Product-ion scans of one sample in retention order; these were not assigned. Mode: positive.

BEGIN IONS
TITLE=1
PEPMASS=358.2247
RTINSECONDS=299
103.0413 6
110.1460 7
297.1740 6
339.6781 6
339.7601 6
342.1979 21
343.2045 8
356.2247 7
356.2740 11
358.2296 100
END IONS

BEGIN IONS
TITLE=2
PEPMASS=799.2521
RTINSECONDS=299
299.1340 15
328.1089 12
337.0913 18
338.0886 15
355.0968 71
622.0253 12
623.2121 16
641.2247 100
642.2357 40
643.2346 23
END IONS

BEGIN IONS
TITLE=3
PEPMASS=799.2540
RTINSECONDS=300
299.1508 11
337.0805 22
338.0925 16
343.1039 12
355.0944 60
373.1042 10
483.4774 9
623.2128 13
641.2241 100
642.2364 57
END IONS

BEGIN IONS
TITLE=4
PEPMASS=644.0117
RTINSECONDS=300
120.0800 3
161.1163 3
299.1426 3
337.8791 3
438.9980 3
582.0109 3
622.0324 4
641.0038 14
641.3506 3
644.0101 100
END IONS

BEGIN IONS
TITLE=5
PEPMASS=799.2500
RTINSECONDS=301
299.1298 12
329.1223 12
337.0823 24
355.0963 81
356.1002 15
361.1117 15
641.2276 100
642.2296 38
643.2340 19
645.2343 13
END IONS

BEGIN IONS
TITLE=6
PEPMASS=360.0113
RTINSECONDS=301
145.0632 11
327.1842 19
328.1652 11
337.2068 14
338.1865 10
342.1956 26
343.2035 18
347.3593 13
358.1682 29
358.2285 100
END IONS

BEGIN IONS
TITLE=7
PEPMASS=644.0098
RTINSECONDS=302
280.8919 9
299.0508 8
300.1027 8
493.1535 10
508.9938 8
515.3925 9
564.7476 8
598.2664 13
602.0273 18
644.0070 100
END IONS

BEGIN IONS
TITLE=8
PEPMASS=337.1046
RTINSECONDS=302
135.1153 6
147.0902 6
177.0524 7
179.0359 6
287.1453 5
302.0276 5
318.0956 6
329.1714 11
331.2214 8
337.1070 100
END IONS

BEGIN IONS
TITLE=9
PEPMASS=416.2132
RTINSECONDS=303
119.0567 6
119.0852 100
135.0826 14
173.0163 5
270.8002 6
279.2469 5
287.9486 5
332.2172 8
389.6786 6
399.2745 7
END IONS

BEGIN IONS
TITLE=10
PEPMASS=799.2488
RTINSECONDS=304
299.1421 21
314.0950 13
337.0877 30
355.0978 100
356.1047 13
373.1067 15
437.1864 26
623.2274 21
641.2350 65
642.2302 38
END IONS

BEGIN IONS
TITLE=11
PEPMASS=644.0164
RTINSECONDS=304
115.0731 7
285.1055 7
299.1435 8
327.1673 10
483.2975 9
565.4645 7
611.0251 8
627.2763 8
641.6182 9
644.0134 100
END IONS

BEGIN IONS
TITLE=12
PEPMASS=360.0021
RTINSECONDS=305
120.9803 7
125.0606 7
157.0212 9
199.9508 7
239.1835 8
248.1781 9
342.1932 15
343.1996 15
358.2303 100
358.2884 32
END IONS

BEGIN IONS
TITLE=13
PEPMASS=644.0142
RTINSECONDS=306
204.0855 7
225.9190 7
228.9876 7
251.0089 8
322.9030 7
430.9213 8
571.6445 7
602.0394 10
641.0015 16
644.0076 100
END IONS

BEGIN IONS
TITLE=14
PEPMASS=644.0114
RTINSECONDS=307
150.1392 6
160.1072 6
441.2645 6
465.3195 7
545.1814 8
600.3877 6
622.0441 6
628.5377 7
640.9979 24
644.0107 100
END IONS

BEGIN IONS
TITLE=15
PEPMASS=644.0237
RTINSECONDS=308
217.0003 63
245.9173 54
280.0522 70
435.0956 60
451.7078 58
544.3278 67
560.2075 54
598.2233 49
605.0660 56
641.0118 100
END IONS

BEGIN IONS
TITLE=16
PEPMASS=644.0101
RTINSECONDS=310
276.9142 7
340.0988 6
355.1116 7
421.2766 6
466.0394 5
601.9851 7
602.0275 16
604.0469 8
641.5206 6
644.0149 100
END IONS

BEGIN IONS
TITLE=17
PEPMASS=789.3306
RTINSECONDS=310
97.9958 12
241.1288 19
299.1326 20
301.0858 14
327.1734 100
328.1757 18
475.1779 23
631.5238 11
723.4815 13
789.3394 17
END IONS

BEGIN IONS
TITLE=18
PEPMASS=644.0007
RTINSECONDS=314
177.0528 44
317.1391 44
344.9460 46
394.9554 42
413.0953 51
461.6839 70
474.5364 44
532.0405 56
533.4167 47
641.0139 100
END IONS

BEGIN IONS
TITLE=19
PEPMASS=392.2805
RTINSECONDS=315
79.0448 10
85.0269 48
125.0977 10
161.1322 10
249.7671 14
277.7401 10
327.1669 10
333.2035 22
348.4169 14
392.2837 100
END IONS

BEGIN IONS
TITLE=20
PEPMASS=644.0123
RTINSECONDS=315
226.8871 9
355.1043 11
450.9174 9
478.8647 12
486.0640 15
488.5363 10
605.7284 12
606.3394 9
641.0072 11
644.0132 100
END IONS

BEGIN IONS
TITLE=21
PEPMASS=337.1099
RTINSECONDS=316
105.0705 65
159.1145 69
251.1715 69
273.0715 73
282.1492 85
296.1467 73
305.1936 67
309.1472 71
318.1761 65
331.2195 100
END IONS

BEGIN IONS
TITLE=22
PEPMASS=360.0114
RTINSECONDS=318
85.0265 29
190.9872 8
309.6691 9
318.1763 13
318.6850 14
327.1804 10
327.6854 12
358.0202 8
358.2358 10
358.2943 100
END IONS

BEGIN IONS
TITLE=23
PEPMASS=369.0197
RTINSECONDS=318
85.0303 26
107.0963 16
287.9930 20
290.9177 20
311.2145 21
322.6830 16
340.1884 27
349.0040 33
356.2115 100
357.2190 32
END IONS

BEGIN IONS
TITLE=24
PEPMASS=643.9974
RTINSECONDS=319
166.0915 100
263.0839 55
286.1302 63
522.0012 67
599.9418 57
602.0288 98
640.9327 69
641.0013 100
641.3536 76
641.5251 86
END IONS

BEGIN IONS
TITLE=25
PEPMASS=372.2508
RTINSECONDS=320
85.0272 27
251.1562 16
268.2682 17
340.1854 16
341.1886 10
349.0087 16
356.2149 100
357.2120 40
370.2086 23
370.2922 24
END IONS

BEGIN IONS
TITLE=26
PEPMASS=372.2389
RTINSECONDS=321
85.0285 6
118.9803 3
247.9373 5
284.1387 4
338.9973 6
340.1869 3
356.2122 24
357.2161 9
370.2961 14
372.2426 100
END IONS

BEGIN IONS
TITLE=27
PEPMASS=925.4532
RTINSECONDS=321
152.0692 17
220.0342 16
313.2741 100
314.2804 25
514.3104 15
532.3041 46
533.3079 39
580.3337 14
922.0132 36
925.4580 49
END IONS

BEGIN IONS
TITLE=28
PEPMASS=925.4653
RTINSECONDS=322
188.0907 20
294.0669 16
313.2761 90
314.2744 21
532.3068 100
533.3149 23
562.3206 19
922.0168 38
923.0122 15
925.4534 33
END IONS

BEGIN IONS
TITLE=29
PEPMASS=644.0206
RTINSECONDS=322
243.0269 9
343.9506 6
504.2149 7
505.0995 7
566.6586 8
602.0084 12
606.3125 6
622.0287 6
640.9953 11
644.0110 100
END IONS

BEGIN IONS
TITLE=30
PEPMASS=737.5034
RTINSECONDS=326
168.9367 4
241.1317 4
242.1059 4
452.7198 5
492.8606 4
564.0229 5
569.9384 6
654.5087 5
670.0447 5
737.4957 100
END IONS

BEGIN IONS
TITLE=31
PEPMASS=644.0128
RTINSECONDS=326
225.0519 9
232.9171 8
284.0456 9
317.0710 8
340.0772 9
393.6904 9
471.3406 20
557.3107 8
640.9974 11
644.0120 100
END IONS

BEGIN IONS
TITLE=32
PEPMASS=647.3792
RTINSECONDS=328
242.0194 8
263.1373 9
292.9667 12
361.7364 10
452.3008 10
471.3323 11
588.0756 9
644.0098 100
645.0153 30
647.3863 18
END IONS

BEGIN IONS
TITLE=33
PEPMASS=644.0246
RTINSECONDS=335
98.9862 100
138.0557 61
184.1079 63
340.9896 80
427.2733 73
444.3953 71
533.7635 84
558.0498 73
566.9322 67
586.0231 96
END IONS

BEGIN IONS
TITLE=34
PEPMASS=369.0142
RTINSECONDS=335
85.0285 83
86.0357 53
93.9718 85
132.0151 83
136.0723 59
157.0058 48
247.9289 67
298.9919 71
313.2304 100
333.9544 80
END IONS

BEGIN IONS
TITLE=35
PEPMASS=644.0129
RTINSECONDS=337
141.1039 12
239.1139 9
258.9158 9
283.1025 10
341.1733 11
557.2770 28
602.0250 20
641.0033 15
642.0675 9
644.0074 100
END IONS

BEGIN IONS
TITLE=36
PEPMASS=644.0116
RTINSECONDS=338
122.0569 7
195.0281 7
279.2376 10
304.1559 9
551.6525 7
557.2979 14
576.8832 7
593.2950 7
640.9951 13
644.0114 100
END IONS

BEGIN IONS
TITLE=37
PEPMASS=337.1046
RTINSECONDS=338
86.0315 8
173.9965 8
175.1144 9
203.0134 8
260.1455 8
266.0947 8
270.8748 6
314.0913 8
335.2123 7
337.1053 100
END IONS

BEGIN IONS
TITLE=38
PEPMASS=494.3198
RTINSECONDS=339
86.0936 8
104.1056 20
118.1567 9
122.1057 10
184.0724 100
313.2737 9
314.2773 10
457.2827 9
461.2076 8
494.3241 92
END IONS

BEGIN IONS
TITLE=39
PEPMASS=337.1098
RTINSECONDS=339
84.0812 6
154.9442 8
197.0084 8
208.1132 6
208.9910 7
267.0148 8
269.0858 6
278.1311 10
316.8224 12
337.1076 100
END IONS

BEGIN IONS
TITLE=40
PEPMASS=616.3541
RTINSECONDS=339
243.9423 54
245.9375 100
246.9210 65
247.9355 62
287.9492 66
289.9433 53
393.9720 50
413.9814 57
475.9942 46
540.0126 59
END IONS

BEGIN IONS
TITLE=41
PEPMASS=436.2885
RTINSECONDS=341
214.8405 6
250.9438 6
264.2688 33
282.2831 16
285.2583 10
360.1804 8
371.1578 9
379.2191 7
418.2794 20
436.2827 100
END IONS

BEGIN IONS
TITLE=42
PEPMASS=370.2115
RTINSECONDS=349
85.0289 98
127.0404 49
175.1531 42
243.9390 81
269.9337 40
297.9825 39
310.1868 54
338.4036 52
348.0046 42
349.0042 100
END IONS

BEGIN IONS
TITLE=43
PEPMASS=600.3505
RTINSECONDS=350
136.0757 32
154.0849 21
172.0961 20
313.2738 100
314.2750 26
546.3149 94
547.3159 26
548.3247 20
564.3362 34
600.3547 84
END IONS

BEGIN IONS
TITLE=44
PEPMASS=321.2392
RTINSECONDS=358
81.0742 9
84.0800 10
85.0301 10
110.0731 9
132.0922 8
233.1215 9
263.2363 11
292.9209 8
314.1729 8
321.2400 100
END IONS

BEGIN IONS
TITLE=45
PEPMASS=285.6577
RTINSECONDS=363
162.9494 59
163.1511 42
184.0759 100
192.9530 39
256.0949 52
265.1385 41
275.1493 85
276.7842 51
276.8731 82
277.1506 66
END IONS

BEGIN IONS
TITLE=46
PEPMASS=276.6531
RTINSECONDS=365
86.0943 23
104.1054 24
131.0023 36
140.0273 23
149.0231 31
167.0434 31
184.0745 100
228.9742 44
253.2631 24
275.0235 28
END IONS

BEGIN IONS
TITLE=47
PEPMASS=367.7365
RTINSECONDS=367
154.9386 15
158.0390 13
184.0711 33
192.9591 12
216.9838 11
258.0410 14
275.1579 41
277.1540 100
286.1638 40
331.2198 13
END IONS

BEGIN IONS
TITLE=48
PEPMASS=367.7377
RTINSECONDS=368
136.9312 14
184.0757 36
198.9685 13
258.0466 14
268.1519 15
275.1530 20
277.1525 100
285.1479 14
286.1576 54
297.1722 32
END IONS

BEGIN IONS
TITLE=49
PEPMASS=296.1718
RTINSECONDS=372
85.0278 69
95.0845 63
167.0404 50
196.9297 49
237.9921 47
239.2347 91
242.0925 49
277.1551 100
279.2329 94
286.1550 69
END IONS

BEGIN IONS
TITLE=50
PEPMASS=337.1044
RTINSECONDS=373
104.1056 6
133.0896 9
143.0314 7
170.1782 6
276.8372 8
293.0237 8
314.1504 8
314.6653 6
335.2185 7
337.1051 100
END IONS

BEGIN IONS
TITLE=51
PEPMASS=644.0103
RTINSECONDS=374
104.1067 23
127.1571 12
262.0800 16
317.0686 16
353.3069 16
478.2792 12
518.3208 21
627.3596 12
642.2967 15
644.0065 100
END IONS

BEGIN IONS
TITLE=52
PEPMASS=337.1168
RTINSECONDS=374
140.0726 65
249.2648 98
268.1492 75
271.1021 70
294.2605 70
306.1694 62
314.2173 100
326.9320 70
331.6666 75
335.2168 62
END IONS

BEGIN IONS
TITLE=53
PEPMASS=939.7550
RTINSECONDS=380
321.2101 7
339.2206 43
340.2233 6
345.2358 8
357.2318 47
358.2345 8
375.2401 12
639.4871 100
640.4917 35
641.4955 11
END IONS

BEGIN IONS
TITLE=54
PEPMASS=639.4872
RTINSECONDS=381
321.2126 18
337.1012 13
339.2215 89
340.2216 13
353.3038 14
357.2325 85
358.2255 9
375.2377 46
376.2498 13
639.4872 100
END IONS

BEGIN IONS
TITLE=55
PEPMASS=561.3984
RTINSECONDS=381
133.1050 8
153.1023 6
201.1242 5
242.0302 5
339.2130 8
375.2468 6
405.0020 5
420.0130 9
542.3255 5
561.3962 100
END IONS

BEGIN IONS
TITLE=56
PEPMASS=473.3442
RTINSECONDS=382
85.0262 8
183.0545 7
185.1214 7
259.0683 9
268.0211 9
317.6560 7
353.2693 8
362.8319 7
433.2776 8
473.3438 100
END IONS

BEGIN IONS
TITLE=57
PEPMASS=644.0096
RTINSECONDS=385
122.0586 13
201.0102 11
217.0396 12
242.9395 10
317.0636 14
586.3406 12
587.3536 22
588.9645 10
641.0000 18
644.0051 100
END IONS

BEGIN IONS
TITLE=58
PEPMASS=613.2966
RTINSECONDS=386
99.9860 6
239.1185 6
240.1238 4
271.1492 8
299.1433 16
299.1792 5
327.1714 100
328.1718 32
452.2331 5
610.3785 5
END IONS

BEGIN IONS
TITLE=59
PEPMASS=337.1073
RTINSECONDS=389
85.0945 10
116.0568 8
119.0150 8
122.0235 8
151.0668 7
222.1866 7
227.1284 8
290.1734 8
335.2444 8
337.1068 100
END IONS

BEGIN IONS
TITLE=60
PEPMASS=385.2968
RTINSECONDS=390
85.0289 9
95.0875 9
120.0264 8
130.0655 9
178.8882 8
185.1421 12
262.8443 9
298.2295 9
361.0205 18
385.2926 100
END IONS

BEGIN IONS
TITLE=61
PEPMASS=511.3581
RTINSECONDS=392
104.1078 15
124.9980 22
142.0282 30
161.1317 7
184.0737 100
258.1169 10
337.2797 11
369.3511 30
492.3440 7
511.3544 30
END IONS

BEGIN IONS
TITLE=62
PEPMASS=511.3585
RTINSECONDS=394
104.1067 26
124.9975 10
142.0259 26
184.0737 100
327.2879 7
337.2730 17
369.3501 11
370.3398 7
492.3483 13
511.3594 31
END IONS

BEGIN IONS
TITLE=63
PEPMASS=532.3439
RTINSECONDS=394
104.1070 66
146.9830 48
164.0068 83
195.0067 58
234.1745 34
278.0548 39
289.9664 34
473.2747 63
494.3575 33
532.3391 100
END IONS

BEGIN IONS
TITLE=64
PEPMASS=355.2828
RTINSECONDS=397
83.0521 6
85.1010 6
93.0371 7
220.9402 7
233.9726 6
285.1764 7
286.3013 6
299.1335 8
300.1170 6
355.2794 100
END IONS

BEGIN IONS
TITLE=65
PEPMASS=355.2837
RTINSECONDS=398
95.0873 9
100.0766 10
129.0227 14
263.2458 25
264.2468 11
284.0718 10
297.1398 10
319.2863 9
331.3075 15
355.2809 100
END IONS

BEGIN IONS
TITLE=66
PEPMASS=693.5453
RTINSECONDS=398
190.0791 10
337.1168 23
477.5095 11
550.5386 13
552.5325 100
552.6568 11
553.5389 46
587.2128 12
651.2800 10
693.5547 21
END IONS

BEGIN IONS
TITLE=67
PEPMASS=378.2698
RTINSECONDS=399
81.0694 21
109.1029 21
110.9890 20
173.0390 18
200.0932 20
245.0956 28
262.2720 18
264.2679 24
280.9866 21
378.2657 100
END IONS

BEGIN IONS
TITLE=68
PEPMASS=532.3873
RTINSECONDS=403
104.1081 23
164.0089 24
165.0052 16
239.0997 19
262.9258 14
398.9165 19
481.3587 16
529.2501 16
529.4253 17
532.3887 100
END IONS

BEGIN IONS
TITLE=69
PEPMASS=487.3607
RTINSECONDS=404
162.0213 4
313.2760 15
337.1981 9
338.2094 4
341.2442 4
401.9040 4
416.4974 6
438.9462 3
485.3200 4
487.3593 100
END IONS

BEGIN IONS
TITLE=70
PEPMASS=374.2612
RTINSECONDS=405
131.0004 31
176.1200 31
269.3003 34
319.1786 34
337.2001 31
348.9951 34
364.8229 51
372.3199 46
372.3480 33
374.2644 100
END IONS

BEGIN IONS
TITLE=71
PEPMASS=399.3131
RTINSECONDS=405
85.0278 12
101.1090 4
115.9633 5
133.9720 10
170.0235 4
184.0734 6
287.1565 4
367.2674 5
389.2753 4
399.3094 100
END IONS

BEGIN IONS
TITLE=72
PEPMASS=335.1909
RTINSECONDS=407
98.0849 59
133.0642 53
194.0316 41
237.0983 100
247.9005 49
255.0815 49
284.2085 55
305.0948 45
319.1549 43
333.2065 51
END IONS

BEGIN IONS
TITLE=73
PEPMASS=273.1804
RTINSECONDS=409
111.1124 8
133.0589 6
190.0493 8
212.1897 7
215.9545 6
230.2177 9
231.2199 7
232.2035 7
248.2420 9
273.1806 100
END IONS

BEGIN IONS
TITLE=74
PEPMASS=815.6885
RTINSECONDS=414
124.9981 12
184.0199 4
184.0742 100
185.0761 8
265.2654 5
326.3162 7
538.5491 5
552.5355 6
553.5398 6
815.7000 19
END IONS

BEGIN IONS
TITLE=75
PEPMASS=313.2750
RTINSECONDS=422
81.0698 10
138.1315 7
149.0590 10
257.2299 7
261.1017 7
268.2709 8
275.2550 8
284.0373 10
308.6822 11
313.2719 100
END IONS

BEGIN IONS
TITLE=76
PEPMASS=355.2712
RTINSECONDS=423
93.0903 7
111.1145 9
210.8818 10
220.9298 9
251.9818 8
268.2950 8
310.3099 10
331.2976 14
337.2592 10
353.2661 100
END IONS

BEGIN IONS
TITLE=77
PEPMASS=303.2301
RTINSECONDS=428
104.1036 7
142.0381 4
142.0748 4
192.9054 4
228.9777 4
240.8683 5
249.1564 4
271.1269 4
299.6775 11
303.2274 100
END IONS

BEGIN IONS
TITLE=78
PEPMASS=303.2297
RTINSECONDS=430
88.0377 8
172.9549 6
173.0996 5
175.1432 8
197.2239 8
228.1241 7
249.0491 7
299.6734 6
301.1678 10
303.2273 100
END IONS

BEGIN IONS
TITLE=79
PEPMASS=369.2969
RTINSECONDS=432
122.0302 7
133.1038 8
189.9567 9
241.1759 9
282.1830 8
310.3059 9
322.1529 10
334.1797 15
360.7545 8
369.3009 100
END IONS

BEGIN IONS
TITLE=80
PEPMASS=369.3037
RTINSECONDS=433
128.0749 80
187.1523 73
189.1576 100
254.2874 78
283.8860 60
299.9571 84
309.2889 71
310.1842 91
338.1466 71
362.7602 64
END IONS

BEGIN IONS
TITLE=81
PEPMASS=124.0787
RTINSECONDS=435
80.0498 53
84.0447 51
84.9582 70
100.0303 65
116.9709 100
END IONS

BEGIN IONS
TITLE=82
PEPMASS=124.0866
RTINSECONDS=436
115.9621 5
124.0867 100
END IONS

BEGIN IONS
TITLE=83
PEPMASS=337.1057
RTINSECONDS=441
134.9338 6
137.1305 6
176.0417 8
180.0575 6
201.1627 6
217.1226 8
225.0661 7
283.1605 6
313.9791 8
337.1086 100
END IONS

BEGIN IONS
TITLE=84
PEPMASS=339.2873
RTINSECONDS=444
162.1248 8
185.0709 5
200.9410 5
273.6972 5
291.2038 7
313.9970 6
318.2620 5
337.1044 100
337.2696 35
339.2827 98
END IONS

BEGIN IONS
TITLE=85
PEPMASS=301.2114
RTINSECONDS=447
102.0648 9
117.0913 10
190.9622 9
199.1362 11
240.2358 12
258.2546 22
259.2457 14
291.1716 10
299.1859 9
301.2097 100
END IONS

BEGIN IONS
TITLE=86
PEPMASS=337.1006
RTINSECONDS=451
83.0847 65
139.1439 50
202.1613 70
251.0534 40
251.1283 60
275.0969 53
310.8420 47
331.2129 100
335.1520 60
335.2115 85
END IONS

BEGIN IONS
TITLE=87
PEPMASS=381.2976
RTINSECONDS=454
189.0084 2
199.0011 2
203.0234 3
283.1127 2
338.3456 3
339.1840 6
357.1944 5
359.1950 4
379.2828 5
381.2988 100
END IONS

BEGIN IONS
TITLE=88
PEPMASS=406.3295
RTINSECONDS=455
155.0113 7
169.0070 4
265.2756 5
317.2026 3
339.2203 17
340.2326 4
357.2231 6
360.3212 21
375.0560 4
406.3263 100
END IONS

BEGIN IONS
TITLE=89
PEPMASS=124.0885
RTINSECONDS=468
95.0841 2
96.0439 1
106.0225 2
107.0568 3
116.9562 2
116.9733 3
124.0864 100
END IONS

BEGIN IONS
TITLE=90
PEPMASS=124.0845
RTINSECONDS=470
83.0585 2
106.0731 2
115.9609 2
124.0870 100
END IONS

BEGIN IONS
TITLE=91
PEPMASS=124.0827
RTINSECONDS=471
82.9427 5
101.9434 7
116.9720 9
124.0865 100
END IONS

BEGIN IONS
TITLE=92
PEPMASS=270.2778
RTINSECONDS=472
135.0051 15
155.0206 8
257.8724 8
264.2264 6
270.2765 100
END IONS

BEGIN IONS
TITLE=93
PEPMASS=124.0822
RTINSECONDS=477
74.9338 100
115.9694 88
END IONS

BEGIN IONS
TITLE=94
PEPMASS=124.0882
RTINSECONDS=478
79.9922 4
82.0627 4
84.0523 3
124.0864 100
END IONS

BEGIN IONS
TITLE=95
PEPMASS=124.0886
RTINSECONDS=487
83.0596 3
107.0618 3
124.0867 100
END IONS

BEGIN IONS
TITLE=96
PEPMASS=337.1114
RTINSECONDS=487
127.0374 21
174.9937 13
242.8523 15
254.8651 12
277.0517 15
298.3138 100
299.3187 25
309.9427 11
330.0477 12
335.1571 15
END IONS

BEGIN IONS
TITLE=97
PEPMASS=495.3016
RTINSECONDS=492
86.0945 7
141.0701 7
148.9341 7
171.1163 8
184.8911 14
186.1257 7
343.1113 8
395.7724 8
414.2783 7
495.3056 100
END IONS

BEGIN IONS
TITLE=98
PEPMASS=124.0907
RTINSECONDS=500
83.0586 88
95.0705 58
115.9618 47
116.9761 100
END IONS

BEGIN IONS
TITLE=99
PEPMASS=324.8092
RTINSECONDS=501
90.9785 9
120.9757 8
165.1708 7
184.8793 7
249.2126 7
279.9051 14
284.2973 100
285.2972 27
323.1456 9
323.1808 7
END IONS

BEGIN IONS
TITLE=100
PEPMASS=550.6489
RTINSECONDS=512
120.9717 66
190.9017 67
226.9514 74
277.2210 41
298.3472 67
383.1046 52
384.7397 69
386.7339 54
544.1840 44
547.3254 100
END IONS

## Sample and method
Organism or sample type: Homo sapiens
Acquired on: impact
Preparation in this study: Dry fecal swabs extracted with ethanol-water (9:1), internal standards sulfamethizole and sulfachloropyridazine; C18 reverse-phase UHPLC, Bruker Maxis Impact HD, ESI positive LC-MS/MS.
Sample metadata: material: feces; time: day 2; method: C18 reverse phase, ESI positive, Maxis Impact HD; extract: ethanol-water (9:1); clinical group: healthy
Dataset: Malawi Legume Study
